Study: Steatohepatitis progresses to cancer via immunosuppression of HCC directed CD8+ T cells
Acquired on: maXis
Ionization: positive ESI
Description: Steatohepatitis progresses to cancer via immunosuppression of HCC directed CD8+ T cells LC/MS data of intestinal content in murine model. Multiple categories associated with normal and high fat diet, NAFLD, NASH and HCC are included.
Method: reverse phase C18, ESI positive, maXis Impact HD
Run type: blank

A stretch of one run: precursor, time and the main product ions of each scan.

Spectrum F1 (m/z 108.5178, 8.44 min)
**M, 5-20%** 87.942
**S, 20-50%** 88.007
**VS, above 50% of base peak** 87.005 96.011

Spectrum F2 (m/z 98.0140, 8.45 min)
**S, 20-50%** 86.005 87.008 90.947 98.015
**VS, above 50% of base peak** 96.009

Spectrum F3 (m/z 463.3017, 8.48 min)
**M, 5-20%** 131.085 137.964 154.945 166.932 226.997 248.965 286.823 293.078 293.179 340.300 341.224 348.872 364.845 365.845 381.241 391.186 418.754 425.006 438.989 458.827 461.786
**VS, above 50% of base peak** 463.299

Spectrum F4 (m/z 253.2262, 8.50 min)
**M, 5-20%** 78.035 131.002 141.985 143.107 167.021 173.983 177.130 186.930 189.018 193.191 200.104 201.018 207.184 207.956 208.012 211.915 213.865 218.007 222.105 225.147 241.019
**VS, above 50% of base peak** 253.226

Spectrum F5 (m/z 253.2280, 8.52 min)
**M, 5-20%** 98.052 99.022 113.969 178.991 192.079 194.955 213.107 221.058 228.944 231.964 249.924
**VS, above 50% of base peak** 253.227

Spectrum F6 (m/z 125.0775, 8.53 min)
**S, 20-50%** 84.960
**VS, above 50% of base peak** 115.022 115.960 115.978 116.977

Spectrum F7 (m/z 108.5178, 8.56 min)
**M, 5-20%** 100.108
**S, 20-50%** 77.999 86.009 95.023 98.015 104.022 105.032
**VS, above 50% of base peak** 87.005

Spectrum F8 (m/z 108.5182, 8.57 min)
**M, 5-20%** 92.869 96.989
**S, 20-50%** 78.000 90.947
**VS, above 50% of base peak** 87.005

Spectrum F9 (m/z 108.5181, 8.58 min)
**M, 5-20%** 85.998 90.947
**S, 20-50%** 78.005 89.894
**VS, above 50% of base peak** 87.006 96.011

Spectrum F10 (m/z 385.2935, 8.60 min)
**M, 5-20%** 184.872 223.065 230.888 235.106 236.966 250.848 259.007 276.922 312.945 320.894 327.994 338.907 339.005 356.904 360.189 360.952 362.900 363.034 364.885 377.915 383.039
**VS, above 50% of base peak** 385.293

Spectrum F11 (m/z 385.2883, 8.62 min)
**M, 5-20%** 187.995 196.920 214.993 226.032 235.997 243.029 257.104 264.997 273.272 300.372 301.240 312.878 324.931 326.868 337.996 342.891 343.202 347.273 356.759 358.852 360.185
**VS, above 50% of base peak** 385.291

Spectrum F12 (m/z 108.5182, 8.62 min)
**M, 5-20%** 90.947
**S, 20-50%** 82.015 97.010 98.015 99.946
**VS, above 50% of base peak** 87.005

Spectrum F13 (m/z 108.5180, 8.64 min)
**M, 5-20%** 87.074
**S, 20-50%** 81.103 98.013
**VS, above 50% of base peak** 87.006 96.010

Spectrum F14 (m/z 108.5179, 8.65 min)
**VS, above 50% of base peak** 87.001 96.010 105.025

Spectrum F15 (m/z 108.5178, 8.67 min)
**S, 20-50%** 95.012 97.013
**VS, above 50% of base peak** 87.004 96.009

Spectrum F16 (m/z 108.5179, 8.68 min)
**M, 5-20%** 86.005 99.014
**S, 20-50%** 96.009
**VS, above 50% of base peak** 87.005

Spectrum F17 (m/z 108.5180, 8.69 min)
**M, 5-20%** 77.999 82.004 98.012
**S, 20-50%** 87.006
**VS, above 50% of base peak** 96.010

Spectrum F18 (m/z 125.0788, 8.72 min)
**M, 5-20%** 78.032 83.067 107.062 117.877 120.981
**S, 20-50%** 104.028 116.973
**VS, above 50% of base peak** 84.962 115.965

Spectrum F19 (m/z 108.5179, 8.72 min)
**M, 5-20%** 77.501 82.001 86.506 88.244 95.511 97.510
**S, 20-50%** 87.005 89.514
**VS, above 50% of base peak** 98.513

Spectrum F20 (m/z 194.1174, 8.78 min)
**W, below 5%** 142.948
**M, 5-20%** 133.082 154.968 166.983 170.983 179.998
**S, 20-50%** 135.044
**VS, above 50% of base peak** 194.114

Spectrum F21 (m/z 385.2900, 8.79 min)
**W, below 5%** 260.966
**M, 5-20%** 145.028 164.979 210.954 219.101 229.885 270.919 273.029 276.871 290.955 292.920 306.862 306.931 310.918 322.324 344.017 360.183 363.185 368.236 382.994 383.178
**VS, above 50% of base peak** 385.294

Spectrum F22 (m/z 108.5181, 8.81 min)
**S, 20-50%** 78.004 86.009 92.003
**VS, above 50% of base peak** 87.004 96.011 98.015

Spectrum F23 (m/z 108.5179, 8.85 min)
**S, 20-50%** 92.052 93.023 98.017
**VS, above 50% of base peak** 87.004 96.011

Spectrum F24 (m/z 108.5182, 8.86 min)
**M, 5-20%** 78.029 96.007
**S, 20-50%** 78.000 85.007
**VS, above 50% of base peak** 87.006

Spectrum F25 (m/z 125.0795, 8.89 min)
**VS, above 50% of base peak** 84.962 98.084 115.964 116.966 117.958

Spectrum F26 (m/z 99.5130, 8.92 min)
**M, 5-20%** 84.948 87.003 89.002 96.010
**S, 20-50%** 88.006
**VS, above 50% of base peak** 97.013

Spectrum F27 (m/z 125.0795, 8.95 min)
**M, 5-20%** 101.948 102.971 106.029 117.959
**S, 20-50%** 84.955 114.027
**VS, above 50% of base peak** 115.965

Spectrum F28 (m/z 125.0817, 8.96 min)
**M, 5-20%** 84.082 102.949 102.969 108.061 109.885 114.030 115.963 122.036
**S, 20-50%** 84.959 116.968
**VS, above 50% of base peak** 125.081

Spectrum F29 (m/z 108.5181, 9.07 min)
**M, 5-20%** 77.003 87.003 98.014 108.518
**VS, above 50% of base peak** 98.512

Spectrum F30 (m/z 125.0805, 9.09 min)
**S, 20-50%** 80.050 84.043 90.945 106.024 121.956
**VS, above 50% of base peak** 84.960 115.967 116.974

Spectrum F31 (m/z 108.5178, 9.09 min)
**M, 5-20%** 99.943
**S, 20-50%** 90.020 97.954 98.013 105.032 106.012
**VS, above 50% of base peak** 87.006 96.011

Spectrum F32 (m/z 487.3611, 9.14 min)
**W, below 5%** 107.029 115.048 132.985 197.877 228.998 308.845 316.921 321.880 331.206 338.822 348.110 358.759 370.815 390.126 409.169 412.031 432.224 443.271 467.699 484.749
**M, 5-20%** 485.293
**VS, above 50% of base peak** 487.360

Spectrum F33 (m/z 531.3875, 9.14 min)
**W, below 5%** 133.037 150.032 170.150 195.887 207.114 215.889 235.207 248.920 279.167 334.881 337.204 339.875 352.219 361.774 363.265 366.092 389.150 394.762 459.073 467.871 494.795
**VS, above 50% of base peak** 531.386

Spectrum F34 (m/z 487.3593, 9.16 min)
**W, below 5%** 133.083 140.998 221.946 228.929 250.858 273.072 313.270 337.209 344.045 361.266 377.782 380.856 385.689 406.828 408.905 437.125 437.821 467.413 469.287 475.710 478.340
**VS, above 50% of base peak** 487.361

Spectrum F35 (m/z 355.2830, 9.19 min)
**W, below 5%** 95.017 105.071 141.956 167.020 174.954 223.000 315.144 335.242 339.280
**M, 5-20%** 97.101 184.072 193.973 195.935 260.989 264.269 288.936 299.223 310.972 331.308 349.802 353.264
**VS, above 50% of base peak** 355.282

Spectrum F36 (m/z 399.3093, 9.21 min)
**W, below 5%** 125.030 135.967 145.921 247.054 249.839 256.807 287.138 333.828 338.203 352.838 383.058 388.164
**M, 5-20%** 115.089 135.003 158.009 321.206 360.861 378.752 380.247 390.249 397.330
**VS, above 50% of base peak** 399.307

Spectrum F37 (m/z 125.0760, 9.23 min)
**M, 5-20%** 107.060 116.932
**S, 20-50%** 84.963 116.973
**VS, above 50% of base peak** 115.963 125.077

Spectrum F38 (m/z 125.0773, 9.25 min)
**M, 5-20%** 84.046 84.962 92.030 116.968 118.970
**S, 20-50%** 117.027
**VS, above 50% of base peak** 125.078

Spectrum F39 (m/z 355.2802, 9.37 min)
**M, 5-20%** 80.946 87.902 103.057 144.054 155.035 167.025 190.023 199.166 231.147 236.934 251.916 285.276 288.916 297.887 308.934 313.139 317.004 320.197 331.253 333.310 344.297
**VS, above 50% of base peak** 355.277

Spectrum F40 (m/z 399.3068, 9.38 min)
**M, 5-20%** 125.034 135.006 162.909 179.072 183.977 228.017 245.865 246.996 259.099 274.272 299.118 310.855 312.974 331.206 333.816 338.200 376.284 377.285 380.316 383.190 397.312
**VS, above 50% of base peak** 399.303

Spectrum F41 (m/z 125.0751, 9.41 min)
**M, 5-20%** 83.056 84.960 93.958 97.078 112.950
**S, 20-50%** 115.962 116.971
**VS, above 50% of base peak** 125.077

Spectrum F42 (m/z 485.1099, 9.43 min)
**M, 5-20%** 133.085 163.961 208.988 217.949 227.046 265.972 293.857 313.094 324.863 337.217 357.089 360.849 364.980 383.654 396.965 423.238 423.705 439.844 445.314 458.838
**S, 20-50%** 313.270
**VS, above 50% of base peak** 485.116

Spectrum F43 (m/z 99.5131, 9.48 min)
**S, 20-50%** 88.004 96.007
**VS, above 50% of base peak** 87.005 97.009 98.004

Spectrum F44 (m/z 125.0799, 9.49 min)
**M, 5-20%** 84.959 102.945 102.972 108.064 115.027 116.972
**S, 20-50%** 110.969 114.034
**VS, above 50% of base peak** 115.964 125.084

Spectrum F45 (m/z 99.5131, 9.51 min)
**VS, above 50% of base peak** 86.994 88.002 90.952

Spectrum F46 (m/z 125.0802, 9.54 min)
**S, 20-50%** 84.936
**VS, above 50% of base peak** 115.966 116.978 117.028

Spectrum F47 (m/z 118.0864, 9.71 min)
**W, below 5%** 76.936
**VS, above 50% of base peak** 118.086

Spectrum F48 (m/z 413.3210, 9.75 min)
**W, below 5%** 233.071 247.097 275.198 279.883 312.741 349.971 367.338 384.263
**M, 5-20%** 178.038 183.036 214.860 273.177 302.941 311.206 361.219 368.148 371.252 375.231 399.781 403.287 411.213
**VS, above 50% of base peak** 413.324

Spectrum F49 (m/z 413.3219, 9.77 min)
**W, below 5%** 265.144 329.198
**M, 5-20%** 107.961 109.104 113.062 125.035 129.976 136.077 140.893 187.029 193.102 239.939 269.041 271.248 329.784 371.230 371.268 371.708 399.719 403.714 411.133
**VS, above 50% of base peak** 413.324

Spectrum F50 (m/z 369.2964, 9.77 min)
**W, below 5%** 210.883 224.881 284.875 287.252 294.145 330.957 335.295 367.167
**M, 5-20%** 109.104 140.888 182.029 258.076 269.266 275.805 276.947 301.128 329.887 330.761 339.251 357.231
**VS, above 50% of base peak** 369.297

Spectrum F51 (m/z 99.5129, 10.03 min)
**M, 5-20%** 88.001 89.005
**VS, above 50% of base peak** 97.010

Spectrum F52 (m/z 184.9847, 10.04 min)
**M, 5-20%** 102.090 119.974 129.971 143.959 162.054 163.968 166.978 172.977 173.027 178.995
**S, 20-50%** 116.969 117.978 137.989 179.982
**VS, above 50% of base peak** 161.970

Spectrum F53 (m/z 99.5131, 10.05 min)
**VS, above 50% of base peak** 78.997 88.004 96.011 97.012 98.004

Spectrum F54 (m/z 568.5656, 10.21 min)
**M, 5-20%** 97.071 159.109 246.857 291.137 294.940 301.297 374.781 432.106 448.939 449.193 522.317 522.681 535.803 538.187 543.027 565.336 565.806
**S, 20-50%** 174.056 270.275
**VS, above 50% of base peak** 282.280 300.293 568.566

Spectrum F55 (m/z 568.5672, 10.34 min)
**W, below 5%** 117.037
**M, 5-20%** 81.071 168.032 270.280 282.273 283.283 300.290 312.331 313.324 316.025 328.323 328.367 412.296 427.341 441.292 451.025 461.295 484.065 495.291 504.374 516.857
**VS, above 50% of base peak** 568.568

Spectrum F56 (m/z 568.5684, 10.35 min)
**M, 5-20%** 153.132 161.129 178.151 184.865 238.257 247.129 257.957 284.861 301.298 328.325 390.151 425.360 459.408 462.747 527.362 548.087 553.012 566.505
**S, 20-50%** 282.279 300.292 310.309
**VS, above 50% of base peak** 568.570

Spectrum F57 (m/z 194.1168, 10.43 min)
**M, 5-20%** 109.062 134.962 135.043 136.047 136.066 137.082 150.984 154.935 171.138 181.966 188.972
**VS, above 50% of base peak** 194.115

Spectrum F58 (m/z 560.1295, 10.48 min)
**M, 5-20%** 96.088 188.919 194.015 223.064 232.031 288.004 301.057 339.001 342.952 344.018 357.077 372.109 374.100 378.035 425.831 435.812 469.000 488.689 544.002
**S, 20-50%** 225.060 373.101
**VS, above 50% of base peak** 560.132

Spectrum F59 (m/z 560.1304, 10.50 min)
**W, below 5%** 81.071 168.077 203.020 227.040 229.025 230.865 245.239 252.877 266.018 293.152 299.060 506.348 506.675 509.968
**M, 5-20%** 184.074 225.053 237.043 287.007 357.069 373.094 532.206
**VS, above 50% of base peak** 560.133

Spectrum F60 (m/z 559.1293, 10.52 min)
**M, 5-20%** 146.104 162.138 165.080 207.034 223.065 225.060 256.926 266.997 267.067 299.056 301.070 309.006 357.061 364.153 371.104 382.306 427.828 469.311 481.375 515.124
**S, 20-50%** 373.099
**VS, above 50% of base peak** 559.128

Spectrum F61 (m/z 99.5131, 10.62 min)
**S, 20-50%** 84.947 92.003
**VS, above 50% of base peak** 74.944 88.006 97.011 98.004

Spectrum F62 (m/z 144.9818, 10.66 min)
**M, 5-20%** 85.039 87.050 104.043 116.969 117.976 118.970 123.961 129.060 131.956 133.958
**VS, above 50% of base peak** 121.966 144.983

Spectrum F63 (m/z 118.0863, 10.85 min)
**M, 5-20%** 116.975 117.055 117.138 117.959
**VS, above 50% of base peak** 118.087
